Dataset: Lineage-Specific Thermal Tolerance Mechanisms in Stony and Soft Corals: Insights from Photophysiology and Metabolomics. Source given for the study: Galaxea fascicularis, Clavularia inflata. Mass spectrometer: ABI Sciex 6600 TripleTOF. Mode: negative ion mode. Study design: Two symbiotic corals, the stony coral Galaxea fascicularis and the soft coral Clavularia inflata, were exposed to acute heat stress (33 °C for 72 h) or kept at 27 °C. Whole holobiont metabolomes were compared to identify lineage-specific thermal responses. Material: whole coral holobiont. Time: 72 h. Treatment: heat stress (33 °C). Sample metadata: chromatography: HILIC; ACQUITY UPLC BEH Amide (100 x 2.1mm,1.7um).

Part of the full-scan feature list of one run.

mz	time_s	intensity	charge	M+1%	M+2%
766.576	142	1.5e7	1	50	12
823.597	142	1.1e7	1	58	17
826.597	143	2.9e7	1	52	14
752.559	143	2.7e7	1	43	10
809.582	143	1.7e7	1	44	12
91.030	143	1.4e7	-	-	-
858.610	143	4.0e7	1	57	18
841.594	143	2.1e7	1	57	19
784.574	143	1.7e7	1	53	15
85.004	146	9.8e7	-	-	-
92.025	148	4.3e7	1	5	-
766.539	149	1.4e7	1	46	19
85.004	150	8.9e7	-	-	-
85.004	151	9.4e7	-	-	-
91.030	151	1.4e7	-	-	-
782.534	151	1.2e7	1	48	19
106.041	151	1.2e7	-	-	-
99.020	153	1.3e7	-	-	-
555.285	155	2.3e8	1	29	-
201.026	155	4.3e7	-	-	-
931.542	155	2.1e7	1	47	-
184.010	155	2.1e7	-	-	-
217.003	156	4.1e7	1	7	-
168.034	156	2.8e7	1	4	6
180.034	157	2.8e7	1	6	5
957.557	157	2.8e7	1	55	24
699.360	157	1.3e7	1	40	11
535.304	157	1.3e7	1	26	-
106.041	157	1.2e7	-	-	-
955.542	158	2.3e7	1	61	-
1019.547	158	1.3e7	1	70	68
1005.534	159	1.2e7	1	57	43
991.519	159	3.2e8	1	61	-
667.410	159	3.7e7	1	40	11
993.532	160	4.8e8	1	56	45
979.518	160	1.9e7	1	56	62
110.394	160	1.2e7	-	-	-
130.889	161	3.2e7	-	-	-
967.517	161	4.5e8	1	53	58
965.503	161	2.8e8	1	56	-
134.895	161	1.7e7	-	-	-
557.288	161	1.6e7	-	-	-
107.503	161	1.2e7	3	20	-
643.161	162	3.3e7	1	51	53
705.290	162	1.3e7	1	40	-
224.033	162	1.1e7	1	7	35
943.519	163	2.5e7	1	51	-
947.546	163	2.1e7	1	47	-
707.307	163	1.9e7	1	43	40
949.559	163	1.2e7	1	45	-
945.531	163	2.5e7	1	51	-
481.257	163	1.6e7	1	26	-
157.908	163	1.2e7	1	11	28
92.928	164	3.2e7	-	-	-
627.285	164	2.1e7	1	33	9
155.911	164	1.3e7	-	-	-
134.047	165	6.0e7	1	5	-
146.867	165	2.3e7	-	-	-
94.925	165	2.2e7	-	-	-
144.870	165	2.2e7	-	-	-
130.889	166	1.0e8	1	11	-
128.892	166	9.2e7	-	-	-
196.029	166	4.7e7	1	6	5
124.991	166	1.2e7	-	-	-
85.004	169	5.9e7	-	-	-
243.062	169	1.5e7	1	10	-
555.285	169	7.9e8	1	27	6
279.039	169	3.5e7	1	9	31
613.229	169	2.0e7	1	42	58
92.928	170	2.3e7	-	-	-
673.171	170	1.5e7	1	58	55
130.889	173	1.2e8	1	11	37
128.892	173	1.0e8	1	13	1
527.253	173	3.1e7	1	25	6
135.031	174	1.5e8	1	5	-
658.172	174	3.7e7	1	53	52
678.415	174	1.7e7	1	41	32
628.422	174	1.4e7	1	38	8
85.004	178	5.1e7	-	-	-
353.233	179	2.3e7	1	25	3
327.233	181	1.4e7	1	31	-
546.344	182	2.0e8	1	35	7
596.336	182	1.8e8	1	37	35
215.033	182	1.9e7	1	6	33
501.286	182	1.7e7	1	32	7
429.297	182	1.0e7	1	26	-
85.004	182	5.7e7	-	-	-
196.062	182	1.1e7	1	10	-
492.346	184	1.8e7	1	28	4
478.330	184	1.2e7	1	25	-
75.009	185	1.3e7	-	-	-
464.315	186	1.3e8	1	25	4
175.025	187	3.2e8	1	7	1
131.035	187	1.8e7	-	-	-
474.344	187	1.1e7	1	30	-
99.020	187	1.0e7	-	-	-
232.971	188	1.3e7	1	11	42
450.299	188	1.1e7	1	26	-
128.892	188	9.2e7	-	-	-
85.004	189	8.8e7	-	-	-
155.911	189	2.2e7	1	16	85
83.025	190	3.8e7	-	-	-
99.020	190	1.4e7	1	4	-
85.004	190	9.3e7	-	-	-
92.025	190	3.5e7	-	-	-
106.041	191	1.1e7	-	-	-
641.503	192	2.3e7	1	39	10
494.362	192	1.8e7	1	29	5
85.004	192	9.1e7	-	-	-
500.279	194	1.4e7	1	31	5
71.014	195	1.5e7	-	-	-
466.331	198	1.8e7	1	25	5
85.004	199	8.7e7	-	-	-
85.004	202	8.0e7	-	-	-
129.019	203	1.9e7	1	6	-
75.009	204	1.0e7	-	-	-
99.020	204	1.3e7	-	-	-
85.004	206	8.8e7	-	-	-
91.030	210	1.1e7	-	-	-
85.004	211	8.4e7	-	-	-
155.002	214	1.7e8	1	4	5
122.025	214	1.5e7	1	7	-
673.344	217	1.3e7	1	38	18
85.004	218	8.8e7	-	-	-
441.370	218	6.6e7	1	28	4
91.030	218	1.1e7	-	-	-
427.354	220	1.3e7	1	29	4
99.020	221	1.3e7	-	-	-
191.056	222	1.0e7	1	8	-
85.004	223	8.3e7	1	2	-
413.339	223	5.3e7	1	26	4
91.030	225	1.1e7	-	-	-
85.004	227	8.1e7	-	-	-
85.004	231	8.0e7	-	-	-
182.049	231	3.5e7	1	6	4
85.004	233	8.5e7	-	-	-
91.030	233	1.1e7	-	-	-
83.025	233	2.7e7	-	-	-
99.020	238	1.2e7	-	-	-
182.049	240	2.9e7	1	5	5
85.004	244	7.3e7	-	-	-
85.004	247	8.2e7	-	-	-
91.030	247	9.8e6	-	-	-
91.030	251	1.0e7	-	-	-
129.019	257	1.0e7	1	6	-
91.030	259	1.0e7	-	-	-
83.025	263	2.7e7	-	-	-
91.030	263	1.0e7	-	-	-
333.050	264	1.9e7	1	10	4
92.025	265	3.2e7	-	-	-
197.808	265	1.2e7	-	-	-
85.004	269	7.1e7	-	-	-
85.004	274	7.3e7	-	-	-
182.032	274	2.4e7	1	6	-
184.010	274	2.4e7	-	-	-
201.026	276	9.8e7	-	-	-
85.004	276	7.6e7	1	3	-
217.003	276	7.5e7	1	6	-
203.023	276	1.4e7	1	6	-
359.015	276	1.2e7	1	21	16
202.026	276	1.1e7	1	20	8
177.041	279	1.8e7	1	6	-
259.013	279	1.8e7	1	7	4
85.004	280	7.3e7	-	-	-
75.009	280	1.0e7	1	3	-
149.995	281	9.9e6	-	-	-
99.020	284	1.1e7	-	-	-
85.004	288	6.2e7	-	-	-
154.018	288	3.6e7	1	4	5
128.035	289	3.0e7	1	5	-
124.007	290	1.6e7	-	-	-
75.009	292	9.8e6	1	3	-
218.103	293	2.4e8	1	10	1
129.019	293	3.1e7	1	6	-
176.093	293	2.2e7	1	7	-
201.088	293	1.6e7	1	8	-
85.029	293	1.1e7	1	5	-
192.051	296	1.1e7	1	6	-
85.004	297	5.9e7	-	-	-
191.067	297	1.0e7	1	7	-
174.041	298	1.5e7	1	7	2
144.067	300	3.3e7	1	7	-
85.004	304	5.6e7	-	-	-
172.109	310	1.5e7	1	7	-
144.067	320	1.7e8	1	7	1
253.093	321	5.1e7	1	10	2
177.041	321	4.0e7	1	7	2
85.004	321	5.7e7	-	-	-
83.025	322	2.2e7	-	-	-
181.048	325	2.8e7	1	5	-
138.042	325	1.1e7	1	4	-
85.004	329	5.5e7	-	-	-
149.046	329	2.1e7	1	6	-
258.029	330	4.4e7	1	6	4
85.004	331	5.4e7	-	-	-
145.014	335	1.0e7	1	5	-
85.004	336	5.5e7	-	-	-
587.183	339	1.4e7	1	26	6
156.991	341	2.1e7	1	4	8
144.067	349	1.2e7	1	6	-
177.041	349	1.7e7	1	8	2
85.004	353	5.4e7	-	-	-
317.055	353	2.3e8	1	10	4
243.099	353	5.6e7	1	11	1
83.025	353	2.1e7	-	-	-
341.109	359	1.2e7	1	15	3
194.906	362	1.4e7	-	-	-
267.072	363	1.8e7	1	10	2
116.929	363	1.1e7	-	-	-
92.025	364	2.7e7	-	-	-
191.020	364	1.8e7	1	7	1
145.014	364	1.5e7	1	6	-
141.017	365	1.5e7	-	-	-
200.093	365	2.2e7	1	10	-
450.980	369	1.3e7	-	-	-
263.012	370	1.1e7	1	8	-
99.006	370	2.3e7	1	3	-
124.002	370	1.6e7	-	-	-
141.017	371	5.9e8	1	4	1
387.026	371	1.4e8	1	12	3
305.023	371	1.3e8	1	10	2
469.029	371	7.5e7	1	14	4
574.994	371	7.0e7	1	14	4
410.987	371	7.0e7	1	10	3
656.997	371	6.0e7	1	15	5
223.020	371	5.9e7	1	7	1
492.991	371	5.9e7	1	14	3
85.004	371	5.6e7	-	-	-
328.984	371	4.3e7	1	10	2
345.015	371	3.9e7	1	9	2
551.032	371	3.8e7	1	17	4
427.019	371	3.8e7	1	12	2
739.000	371	3.7e7	1	18	6
509.022	371	3.2e7	1	13	4
614.986	371	2.3e7	1	18	4
633.036	371	2.3e7	1	19	5
762.961	371	2.2e7	1	18	7
696.989	371	2.2e7	1	22	6
680.958	371	2.1e7	1	17	7
821.002	371	2.0e7	1	21	8
844.964	371	1.5e7	1	20	9
778.992	371	1.5e7	1	18	-
591.025	371	1.3e7	1	17	-
926.967	371	1.3e7	1	24	-
868.925	371	1.2e7	1	22	-
721.958	371	1.1e7	1	25	-
903.006	371	1.1e7	1	28	-
786.922	371	9.8e6	1	17	-
246.981	372	2.7e7	1	6	-
181.009	372	1.6e7	-	-	-
532.983	372	1.6e7	1	13	-
598.955	372	1.2e7	1	15	8
127.001	372	1.2e7	-	-	-
85.004	379	4.8e7	-	-	-
146.046	382	1.1e7	1	6	-
179.056	386	3.6e7	1	7	1
141.017	391	1.0e7	-	-	-
85.004	392	4.9e7	-	-	-
99.020	397	1.0e7	-	-	-
85.004	398	4.9e7	-	-	-
85.004	402	5.1e7	-	-	-
194.906	406	3.1e7	-	-	-
116.929	406	1.6e7	-	-	-
96.960	406	3.6e7	-	-	-
196.885	408	1.6e7	-	-	-
259.839	408	1.4e7	-	-	-
96.960	408	6.2e8	1	0	5
194.927	408	1.8e8	1	0	9
216.909	408	1.7e7	-	-	-
238.892	410	2.6e8	1	0	2
83.025	410	1.9e7	-	-	-
478.791	410	1.7e7	-	-	-
174.937	411	2.7e7	-	-	-
260.874	411	1.2e7	-	-	-
85.004	416	4.8e7	-	-	-
92.026	416	2.3e7	-	-	-
116.929	416	1.1e7	-	-	-
92.025	419	2.5e7	-	-	-
116.929	424	1.1e7	-	-	-
85.004	431	4.7e7	-	-	-
85.004	435	4.8e7	-	-	-
85.004	444	4.8e7	-	-	-
85.004	447	4.7e7	-	-	-
116.929	449	1.4e7	-	-	-
116.929	456	1.2e7	-	-	-
85.004	457	5.0e7	-	-	-
116.929	465	9.9e6	-	-	-
85.004	467	4.9e7	1	3	-
116.929	475	1.1e7	-	-	-
116.929	477	1.1e7	-	-	-
116.929	480	1.1e7	-	-	-
85.004	483	4.5e7	1	3	-
217.003	486	1.5e7	-	-	-
85.004	488	4.5e7	-	-	-
116.929	489	1.4e7	-	-	-
85.004	491	4.7e7	-	-	-
201.026	491	2.5e7	-	-	-
194.906	493	3.9e7	-	-	-
116.929	493	1.9e7	-	-	-
85.004	500	4.5e7	-	-	-
116.929	502	1.1e7	-	-	-
116.929	507	1.0e7	-	-	-
85.004	511	4.2e7	-	-	-
92.025	511	1.8e7	-	-	-
85.004	521	4.3e7	-	-	-
92.025	521	1.8e7	-	-	-
85.004	524	4.1e7	-	-	-
85.004	527	4.1e7	-	-	-
85.004	531	3.9e7	-	-	-
85.004	533	4.1e7	-	-	-
85.004	537	3.9e7	-	-	-
85.004	541	3.9e7	-	-	-
85.004	553	3.7e7	-	-	-
85.004	554	3.9e7	-	-	-
92.025	561	1.3e7	-	-	-
85.004	569	3.8e7	-	-	-
85.004	577	3.7e7	-	-	-
85.004	580	3.7e7	-	-	-
85.004	587	3.9e7	-	-	-
92.025	588	1.6e7	-	-	-
154.947	589	1.9e7	-	-	-
172.958	590	3.9e7	1	0	7
85.004	590	3.7e7	-	-	-
232.925	591	1.2e7	-	-	-
85.004	595	4.2e7	-	-	-
83.025	595	1.5e7	-	-	-
91.030	607	1.3e7	-	-	-
79.030	609	1.0e7	-	-	-
87.020	610	9.8e6	1	3	34
79.030	611	1.2e7	-	-	-
303.233	611	1.2e7	-	-	-
85.004	612	5.1e7	-	-	-
92.025	612	3.9e7	-	-	-
83.025	612	1.8e7	-	-	-
91.030	612	1.7e7	-	-	-
106.041	612	1.4e7	-	-	-
126.970	612	1.2e7	-	-	-
93.009	612	1.0e7	-	-	-
85.004	614	5.4e7	-	-	-
92.025	614	3.8e7	-	-	-
91.030	614	1.8e7	-	-	-
106.041	614	1.4e7	-	-	-
79.030	614	1.2e7	-	-	-
85.004	615	5.3e7	-	-	-
92.025	615	3.7e7	-	-	-
93.009	615	1.1e7	-	-	-
126.970	619	2.2e7	-	-	-
106.041	619	1.3e7	-	-	-
85.004	623	4.4e7	-	-	-
126.970	625	2.7e7	-	-	-
116.929	625	1.1e7	-	-	-
90.010	625	1.1e7	-	-	-
135.945	627	1.0e7	-	-	-
126.970	629	2.9e7	-	-	-
85.004	630	4.3e7	-	-	-
116.929	633	2.0e7	-	-	-
91.030	633	1.2e7	-	-	-
90.010	633	1.0e7	-	-	-
85.004	635	4.2e7	-	-	-
126.970	636	2.6e7	-	-	-
91.030	641	1.4e7	-	-	-
92.025	643	2.6e7	-	-	-
126.970	644	2.4e7	-	-	-
91.030	645	1.6e7	-	-	-
106.041	645	1.1e7	-	-	-
85.004	647	4.7e7	-	-	-
85.004	649	4.6e7	-	-	-
116.929	649	1.4e7	-	-	-
126.970	655	2.4e7	-	-	-
91.030	660	1.5e7	-	-	-
126.970	661	2.3e7	-	-	-
116.929	663	1.2e7	-	-	-
85.004	668	5.3e7	-	-	-
126.970	671	2.5e7	-	-	-
85.004	677	5.3e7	-	-	-
126.970	677	2.5e7	-	-	-
116.929	677	1.5e7	-	-	-
126.970	683	2.8e7	-	-	-
91.030	691	1.2e7	-	-	-
126.970	697	2.8e7	-	-	-
116.929	699	2.0e7	-	-	-
85.004	701	5.2e7	-	-	-
91.030	703	1.1e7	-	-	-
85.004	704	6.1e7	-	-	-
126.970	712	2.9e7	-	-	-
116.929	713	2.2e7	-	-	-
85.004	714	5.9e7	-	-	-
90.010	715	1.2e7	-	-	-
85.004	719	5.4e7	-	-	-
